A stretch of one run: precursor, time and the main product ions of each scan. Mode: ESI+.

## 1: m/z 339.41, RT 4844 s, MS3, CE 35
[122.073, 3911],[135.311, 6606],[136.193, 2386],[144.070, 4636],[160.974, 4031],[163.174, 4941],[167.226, 6782],[168.295, 2087],[177.217, 4631],[192.794, 2634],[233.399, 5640],[264.107, 2585],[265.411, 4783],[294.424, 3550],[303.074, 4546],[309.349, 3098],[319.306, 2705],[321.287, 10000]

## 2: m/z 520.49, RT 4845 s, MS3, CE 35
[256.077, 812],[256.761, 439],[264.419, 10000],[280.393, 616],[282.278, 975],[502.447, 2473]

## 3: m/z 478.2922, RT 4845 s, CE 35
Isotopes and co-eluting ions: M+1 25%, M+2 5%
[263.257, 343],[337.291, 6460],[417.192, 370],[460.238, 10000]

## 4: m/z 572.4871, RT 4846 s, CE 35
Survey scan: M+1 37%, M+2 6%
[299.262, 2883],[327.307, 5605],[355.426, 1896],[383.309, 2917],[439.493, 10000],[467.541, 314],[489.282, 486],[526.351, 319]

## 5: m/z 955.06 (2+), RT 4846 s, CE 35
[682.946, 4133],[794.060, 1946],[810.253, 3477],[818.947, 10000],[819.893, 2339],[1283.810, 4177],[1364.830, 6499],[1479.609, 1708],[1636.758, 5903],[1637.455, 2649],[1668.000, 4583],[1784.192, 1937],[1881.406, 2449],[1886.089, 2344],[1893.577, 6387],[1894.368, 2073],[1899.933, 1830],[1906.897, 3232]

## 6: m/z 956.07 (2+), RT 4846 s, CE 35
[337.404, 1404],[460.180, 1542],[478.221, 10000],[622.460, 600],[674.690, 792],[683.361, 1011],[745.013, 598],[810.776, 569],[819.253, 2241],[820.085, 1736],[882.717, 587],[1365.374, 523],[1480.643, 580],[1637.173, 963],[1638.034, 1056],[1638.918, 505],[1890.011, 963],[1892.649, 2241]

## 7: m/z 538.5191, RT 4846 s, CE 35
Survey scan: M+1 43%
[477.150, 356],[492.514, 370],[520.494, 10000]

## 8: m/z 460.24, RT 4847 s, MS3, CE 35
[135.485, 308],[154.775, 833],[245.290, 4910],[263.257, 10000],[277.247, 652],[279.048, 606],[306.403, 3037],[321.339, 599],[337.513, 722],[417.056, 6475],[417.764, 300],[442.343, 947]

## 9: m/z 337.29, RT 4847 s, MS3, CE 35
[121.042, 4263],[134.910, 3167],[147.076, 4221],[149.247, 1957],[161.249, 2993],[162.953, 3459],[164.952, 3040],[173.233, 1827],[175.245, 6597],[177.147, 2466],[201.295, 1770],[207.140, 2047],[231.184, 1952],[245.266, 10000],[249.206, 2036],[263.256, 2954],[283.286, 2119],[319.385, 7354]

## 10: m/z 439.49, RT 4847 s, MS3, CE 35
[136.941, 2325],[154.912, 10000],[183.012, 7358],[193.149, 1555],[211.058, 5845]

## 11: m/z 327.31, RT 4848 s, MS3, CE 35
[92.328, 1068],[98.960, 3027],[108.872, 1116],[127.155, 1383],[137.202, 321],[154.981, 10000]

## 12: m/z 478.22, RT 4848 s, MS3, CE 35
[121.260, 605],[263.439, 543],[337.345, 2917],[460.274, 10000]

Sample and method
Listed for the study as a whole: food metagenome, blank sample
Instrument: LTQ-FT (Thermo Fisher Scientific)
This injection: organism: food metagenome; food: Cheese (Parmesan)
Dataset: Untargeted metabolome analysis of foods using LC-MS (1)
